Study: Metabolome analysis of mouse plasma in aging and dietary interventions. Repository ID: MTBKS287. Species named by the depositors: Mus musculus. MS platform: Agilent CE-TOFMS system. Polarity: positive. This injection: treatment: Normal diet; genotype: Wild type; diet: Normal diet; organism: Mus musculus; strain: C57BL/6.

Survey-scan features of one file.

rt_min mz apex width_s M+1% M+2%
3.77 64.016 2.7e3 4 - -
3.77 297.245 2.6e3 11 - -
3.78 68.079 2.7e3 5 - -
3.78 87.079 2.4e3 30 - -
3.80 68.023 4.3e3 6 - -
3.82 116.986 4.3e3 23 - -
3.83 66.399 6.0e3 5 - -
3.84 116.996 4.4e3 5 - -
3.84 165.021 2.8e3 31 - -
3.85 66.160 1.3e4 7 - -
3.85 66.277 7.0e3 5 - -
3.85 84.962 2.5e3 41 - -
3.87 66.230 7.9e3 6 - -
3.87 162.990 3.4e3 6 - -
3.88 64.019 2.6e3 16 - -
3.89 93.053 5.4e3 9 - -
3.90 66.253 7.6e3 5 - -
3.91 66.314 6.7e3 8 - -
3.91 66.738 4.0e3 5 - -
3.92 97.212 3.5e3 6 - -
3.92 83.149 2.9e3 13 - -
3.92 182.037 2.6e3 13 - -
3.93 55.037 9.9e3 5 - -
3.93 97.171 6.2e3 76 - -
3.93 97.203 3.8e3 6 - -
3.94 65.808 1.2e4 9 - -
3.94 66.483 5.5e3 8 - -
3.94 66.615 4.6e3 17 - -
3.95 65.902 1.0e4 5 - -
3.95 66.024 8.4e3 4 - -
3.95 93.092 5.0e3 3 - -
3.95 203.083 2.2e3 3 - -
3.97 162.995 3.2e3 4 - -
3.99 66.474 5.2e3 7 - -
3.99 68.022 3.7e3 6 - -
3.99 51.106 2.4e3 105 - -
4.01 87.077 2.6e3 13 - -
4.02 66.234 8.3e3 5 - -
4.02 183.211 2.4e3 15 - -
4.03 68.016 3.6e3 7 - -
4.03 83.149 2.5e3 7 - -
4.04 66.385 6.0e3 5 - -
4.04 66.983 3.2e3 7 - -
4.04 117.009 2.7e3 11 - -
4.04 67.437 2.3e3 7 - -
4.05 66.799 3.7e3 9 - -
4.08 65.902 9.9e3 4 - -
4.08 68.022 3.7e3 7 - -
4.09 153.031 6.6e3 5 - -
4.09 107.069 3.4e3 8 - -
4.09 183.216 2.3e3 6 - -
4.10 66.230 7.9e3 9 - -
4.13 107.072 3.7e3 27 - -
4.15 67.465 2.4e3 4 - -
4.17 66.644 4.3e3 6 - -
4.17 251.073 2.8e3 59 - -
4.18 297.238 2.5e3 5 - -
4.19 93.088 4.9e3 23 - -
4.19 68.017 3.6e3 3 - -
4.19 67.351 2.5e3 6 - -
4.19 87.084 2.3e3 9 - -
4.21 116.997 4.4e3 4 - -
4.22 182.037 2.6e3 7 - -
4.23 311.254 4.9e3 45 - -
4.23 125.039 2.9e3 237 - -
4.23 64.980 2.6e3 5 - -
4.23 68.080 2.4e3 4 - -
4.24 487.365 2.9e3 22 - -
4.27 93.054 5.6e3 27 - -
4.27 385.290 2.4e3 15 - -
4.28 55.037 9.7e3 10 - -
4.28 66.028 8.3e3 7 - -
4.28 297.245 2.4e3 7 - -
4.29 162.990 3.6e3 9 - -
4.29 107.069 3.5e3 9 - -
4.29 101.009 2.5e3 45 - -
4.30 116.986 3.9e3 3 - -
4.31 129.029 1.1e4 14 - -
4.33 425.219 6.6e3 35 - -
4.33 66.521 4.9e3 7 - -
4.33 64.020 3.2e3 3 - -
4.33 164.984 2.5e3 5 - -
4.34 182.032 3.2e3 38 - -
4.37 66.230 8.2e3 6 - -
4.40 66.380 6.0e3 9 - -
4.40 162.995 3.5e3 30 - -
4.41 67.025 3.0e3 9 - -
4.43 67.285 2.8e3 9 - -
4.45 311.260 4.0e3 3 - -
4.47 117.010 2.4e3 7 - -
4.50 129.033 1.0e4 17 - -
4.50 66.024 8.6e3 5 - -
4.50 116.996 4.5e3 18 - -
4.51 66.385 6.0e3 7 - -
4.52 107.069 3.9e3 6 - -
4.52 223.108 2.3e3 5 - -
4.53 107.072 3.8e3 21 - -
4.55 68.017 4.3e3 16 - -
4.57 66.988 3.2e3 4 - -
4.58 311.254 4.5e3 13 - -
